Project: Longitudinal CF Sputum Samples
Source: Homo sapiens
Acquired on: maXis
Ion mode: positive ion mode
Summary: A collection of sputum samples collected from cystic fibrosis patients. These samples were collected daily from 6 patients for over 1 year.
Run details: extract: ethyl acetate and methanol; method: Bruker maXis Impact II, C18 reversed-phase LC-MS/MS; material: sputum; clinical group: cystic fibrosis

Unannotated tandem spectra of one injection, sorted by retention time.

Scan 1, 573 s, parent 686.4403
{"mass_to_charge": [109.096,177.155,183.110,184.066,185.078,283.124,313.267,317.208,370.250,373.308,433.254,610.400,684.446,686.438], "I": [7.3,7.3,11.1,7.2,9.0,8.4,6.9,13.6,7.8,10.5,7.4,8.8,10.4,100.0]}

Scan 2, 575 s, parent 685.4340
{"mass_to_charge": [153.091,184.073,193.076,235.206,255.119,291.157,360.031,498.276,552.337,553.329,555.450,609.404,664.462,685.438], "I": [2.6,5.9,2.4,2.6,2.6,2.4,2.4,4.0,5.9,5.6,2.6,3.1,5.9,100.0]}

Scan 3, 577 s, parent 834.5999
{"mass_to_charge": [146.977,184.071,236.235,264.266,269.221,361.270,474.370,474.466,492.475,493.478,650.523,652.613,816.582,834.591], "I": [7.1,100.0,7.9,23.3,8.5,7.9,7.6,6.0,35.7,10.5,10.1,7.1,9.5,6.1]}

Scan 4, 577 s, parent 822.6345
{"mass_to_charge": [86.090,133.081,146.982,184.071,185.075,635.535,636.522,760.533,761.539,762.553,763.564,765.563,820.620,822.631], "I": [4.8,3.3,6.5,100.0,6.9,3.1,2.6,3.2,4.1,4.5,4.5,4.5,18.2,16.8]}

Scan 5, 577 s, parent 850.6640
{"mass_to_charge": [98.982,146.979,147.979,184.070,185.078,277.208,789.577,790.575,791.591,791.629,792.592,808.017,848.650,850.675], "I": [3.3,2.8,2.2,100.0,5.5,2.0,2.3,3.1,2.9,2.7,4.8,3.5,3.6,11.7]}

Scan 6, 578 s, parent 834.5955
{"mass_to_charge": [184.072,236.236,254.242,264.266,282.272,361.275,474.472,492.478,493.479,649.519,653.543,776.600,816.585,832.590], "I": [100.0,29.9,8.6,26.0,8.3,21.1,9.7,62.6,19.5,8.4,5.9,9.1,9.1,11.3]}

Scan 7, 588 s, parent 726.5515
{"mass_to_charge": [97.059,121.097,146.978,184.069,279.265,337.271,339.289,361.272,362.277,364.260,392.293,542.491,543.494,666.480], "I": [13.3,13.4,15.0,49.0,18.5,13.0,100.0,23.6,23.0,17.1,20.6,52.4,22.4,42.7]}

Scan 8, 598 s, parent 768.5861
{"mass_to_charge": [124.995,146.978,184.070,185.075,563.541,564.542,585.513,628.537,629.551,630.557,709.515,710.519,766.550,768.588], "I": [2.0,6.2,100.0,4.3,5.7,3.0,2.7,2.3,5.0,2.8,12.5,7.5,2.3,18.1]}

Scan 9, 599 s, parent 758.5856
{"mass_to_charge": [95.088,146.976,184.070,185.072,313.268,314.278,337.273,339.289,340.290,365.307,616.578,617.585,618.610,755.602], "I": [5.4,4.0,100.0,8.1,4.8,5.2,17.0,13.0,5.4,6.6,4.3,8.8,4.2,4.9]}

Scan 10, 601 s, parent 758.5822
{"mass_to_charge": [95.084,124.998,184.071,185.074,267.271,337.269,339.287,340.288,365.299,392.289,418.310,614.559,616.572,758.584], "I": [4.3,3.7,100.0,6.8,3.7,10.2,11.7,3.6,3.7,4.4,3.6,3.2,3.1,7.3]}

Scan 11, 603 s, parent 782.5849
{"mass_to_charge": [140.080,180.108,184.070,185.067,337.277,338.276,339.289,361.272,389.305,390.306,446.347,639.576,725.504,780.560], "I": [4.0,3.9,100.0,5.2,13.4,6.5,7.5,9.1,12.3,4.0,5.3,6.6,4.2,5.2]}

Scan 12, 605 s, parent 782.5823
{"mass_to_charge": [146.975,184.071,294.315,317.322,337.271,338.275,361.274,362.274,363.306,389.308,641.586,642.587,643.601,726.566], "I": [4.5,100.0,3.9,4.5,10.0,6.3,8.6,6.1,4.4,11.0,4.6,4.2,4.6,3.9]}

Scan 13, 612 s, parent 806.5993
{"mass_to_charge": [97.058,146.979,184.070,185.074,337.269,361.275,362.278,363.287,520.378,621.485,622.493,745.468,802.573,804.548], "I": [8.9,12.3,100.0,12.9,11.2,32.0,7.2,8.9,7.8,17.8,16.5,9.6,6.6,12.1]}

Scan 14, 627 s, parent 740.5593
{"mass_to_charge": [124.998,146.978,184.070,265.250,378.272,537.519,556.481,679.420,681.468,682.477,683.492,684.498,738.502,740.558], "I": [7.2,10.6,100.0,3.8,4.1,8.3,3.6,3.9,7.4,3.9,13.7,5.3,4.9,45.0]}

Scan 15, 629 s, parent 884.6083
{"mass_to_charge": [184.069,884.600], "I": [8.3,100.0]}

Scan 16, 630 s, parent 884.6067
{"mass_to_charge": [117.084,138.126,184.070,184.158,628.528,884.604], "I": [3.7,3.9,7.7,2.3,2.3,100.0]}

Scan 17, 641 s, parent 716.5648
{"mass_to_charge": [184.071,185.072,252.265,255.264,264.265,265.267,282.280,343.192,457.305,506.491,518.493,519.497,536.503,698.560], "I": [100.0,8.0,15.3,5.2,52.8,8.5,9.4,5.9,5.7,20.0,17.4,12.9,10.3,9.1]}

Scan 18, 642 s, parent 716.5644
{"mass_to_charge": [184.071,185.073,220.214,252.264,264.268,265.270,282.274,283.282,506.490,518.489,520.502,536.509,537.498,699.545], "I": [100.0,10.2,5.2,26.1,72.8,11.6,8.9,5.4,7.0,33.5,17.8,10.2,7.2,7.7]}

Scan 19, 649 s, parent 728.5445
{"mass_to_charge": [111.114,121.095,146.978,184.071,307.293,337.271,339.287,340.299,524.482,545.457,668.502,669.442,670.445,725.537], "I": [9.6,9.9,23.3,79.2,20.4,23.0,100.0,10.3,8.7,23.8,18.0,20.3,9.8,9.2]}

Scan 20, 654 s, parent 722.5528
{"mass_to_charge": [164.007,164.059,184.070,185.072,279.271,441.237,561.524,583.533,606.544,679.461,681.484,682.482,720.584,722.555], "I": [5.4,3.2,100.0,8.6,4.0,5.6,4.6,3.2,4.5,3.1,9.2,6.7,6.3,84.4]}

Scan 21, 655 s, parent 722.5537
{"mass_to_charge": [125.093,135.116,164.005,184.071,185.072,279.267,350.169,542.491,583.505,584.500,681.479,682.478,720.589,722.552], "I": [2.9,5.1,5.3,89.0,10.8,5.1,2.8,3.2,6.2,2.8,3.1,4.6,7.1,100.0]}

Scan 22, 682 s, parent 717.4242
{"mass_to_charge": [184.072,185.071,203.180,221.152,339.284,339.366,350.199,417.343,420.238,478.347,497.283,498.309,654.459,717.424], "I": [100.0,7.4,7.7,10.7,7.6,6.1,5.5,5.6,9.5,6.1,15.7,10.9,6.4,6.8]}

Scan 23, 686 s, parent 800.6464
{"mass_to_charge": [95.087,164.005,179.094,184.071,195.004,223.161,385.269,442.232,461.265,462.266,589.548,797.615,798.641,800.657], "I": [6.6,4.9,4.9,100.0,6.0,4.3,4.3,6.3,4.1,3.9,4.3,3.8,12.4,3.9]}

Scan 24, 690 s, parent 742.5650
{"mass_to_charge": [91.044,137.125,184.071,186.076,243.208,249.156,265.247,362.293,538.533,566.555,605.541,683.497,684.495,742.565], "I": [5.8,4.5,100.0,6.9,4.7,6.0,4.9,4.4,5.3,17.7,6.3,15.3,6.8,15.0]}

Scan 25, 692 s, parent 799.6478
{"mass_to_charge": [120.962,125.012,184.070,185.074,195.001,459.226,580.352,617.529,626.644,721.481,735.536,738.551,795.611,796.613], "I": [3.9,4.0,100.0,13.7,4.5,3.7,3.8,3.7,3.7,3.8,6.1,3.6,3.7,11.0]}

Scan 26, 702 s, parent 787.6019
{"mass_to_charge": [124.995,146.981,184.070,185.072,186.079,337.276,504.331,605.560,626.508,723.490,783.561,784.571,785.569,787.597], "I": [2.2,2.5,100.0,10.7,4.5,3.2,4.0,3.2,2.8,2.9,6.1,4.4,6.3,10.3]}

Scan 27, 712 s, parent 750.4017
{"mass_to_charge": [120.962,145.995,164.001,184.069,265.251,361.265,693.351,709.375,710.383,711.372,711.662,712.372,747.501,748.601], "I": [5.2,3.7,7.0,22.1,3.4,4.6,3.6,100.0,53.7,49.6,4.5,15.7,5.4,2.8]}

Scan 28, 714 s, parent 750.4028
{"mass_to_charge": [124.995,184.070,185.075,387.242,706.484,707.486,709.379,709.478,709.513,710.375,711.377,712.391,746.493,748.514], "I": [4.2,21.6,6.9,3.1,3.8,4.8,100.0,4.1,6.5,42.1,51.1,10.6,4.1,3.5]}

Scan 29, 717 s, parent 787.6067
{"mass_to_charge": [146.980,184.071,185.073,309.222,522.354,600.511,605.573,643.585,699.510,710.422,725.503,782.562,784.591,785.583], "I": [4.0,100.0,6.9,2.9,2.5,3.1,3.2,2.9,3.1,3.7,2.6,2.6,10.7,9.2]}

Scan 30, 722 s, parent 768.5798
{"mass_to_charge": [146.974,155.010,184.071,185.077,193.082,314.248,512.401,561.527,563.530,707.499,709.512,725.497,766.562,768.587], "I": [14.4,7.0,100.0,10.2,7.7,6.8,7.6,9.5,7.0,10.3,14.9,8.9,13.9,20.7]}

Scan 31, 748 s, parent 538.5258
{"mass_to_charge": [149.054,151.142,198.987,237.113,252.265,253.263,256.259,263.252,264.269,265.270,266.275,282.278,299.340,502.565], "I": [5.2,7.9,5.2,5.0,8.5,5.8,7.0,6.1,100.0,19.6,4.9,20.8,9.4,5.0]}

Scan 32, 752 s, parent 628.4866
{"mass_to_charge": [181.155,253.096,253.153,277.143,295.315,329.110,342.019,351.251,357.125,542.455,560.496,561.502,561.564,562.506], "I": [9.9,11.5,8.1,7.1,5.9,7.6,6.3,6.8,5.9,5.6,100.0,32.6,5.6,7.0]}

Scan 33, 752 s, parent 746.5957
{"mass_to_charge": [146.976,184.068,184.096,195.000,265.240,295.282,361.140,389.254,411.167,482.362,606.561,684.500,744.579,746.600], "I": [10.1,100.0,6.2,6.6,7.5,6.5,6.1,10.6,8.5,7.2,6.7,7.3,9.1,6.2]}

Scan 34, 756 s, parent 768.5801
{"mass_to_charge": [86.101,124.998,133.087,164.006,166.128,184.071,265.245,279.113,295.171,483.466,626.538,709.512,711.524,755.548], "I": [12.0,7.4,6.9,7.1,9.4,100.0,6.9,8.2,6.9,12.1,9.2,13.5,9.9,6.6]}

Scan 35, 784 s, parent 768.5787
{"mass_to_charge": [146.977,157.117,164.005,184.070,195.001,310.316,311.141,443.255,627.536,708.511,709.525,710.505,766.561,768.576], "I": [9.1,7.1,8.2,100.0,16.7,7.1,8.4,7.1,13.0,9.9,18.3,8.4,17.5,12.6]}

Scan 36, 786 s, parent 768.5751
{"mass_to_charge": [120.959,164.002,184.069,195.001,563.527,627.544,629.540,707.488,709.515,711.519,711.563,723.523,766.565,768.580], "I": [11.6,14.6,100.0,10.7,9.0,21.6,10.4,11.6,14.2,12.7,10.6,8.3,12.2,22.4]}

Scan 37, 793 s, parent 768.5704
{"mass_to_charge": [124.998,146.976,164.006,184.069,185.074,226.950,563.543,627.533,628.529,707.487,709.515,710.506,711.527,766.584], "I": [4.6,8.7,4.7,100.0,4.1,5.8,6.7,11.8,4.5,6.4,11.2,5.6,11.0,4.5]}

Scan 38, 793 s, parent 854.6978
{"mass_to_charge": [184.070,185.075,226.945,577.516,769.471,770.472,771.480,783.565,791.587,835.392,850.683,851.662,852.689,854.698], "I": [100.0,5.8,2.7,4.9,4.9,3.6,2.6,2.1,2.4,2.0,2.2,3.5,3.8,10.6]}

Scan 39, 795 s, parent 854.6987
{"mass_to_charge": [184.070,185.074,186.075,283.021,577.521,769.473,770.475,792.618,813.576,850.674,851.658,852.498,852.673,854.699], "I": [100.0,5.9,2.4,2.3,2.9,2.7,3.8,1.9,2.0,1.7,3.0,1.9,6.0,15.7]}

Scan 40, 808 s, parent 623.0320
{"mass_to_charge": [227.060,250.938,393.977,413.984,455.987,475.988,477.987,529.734,540.011,540.064,542.012,558.014,590.099,623.037], "I": [18.7,22.1,16.3,35.7,29.9,46.4,41.2,16.0,68.7,20.2,16.9,23.4,16.3,100.0]}

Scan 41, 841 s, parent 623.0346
{"mass_to_charge": [373.969,395.959,408.389,411.990,413.990,415.964,457.974,475.992,477.987,478.975,540.011,541.002,558.021,623.040], "I": [16.6,12.3,8.1,8.2,10.7,10.7,8.5,11.0,28.8,9.0,71.0,12.4,23.7,100.0]}
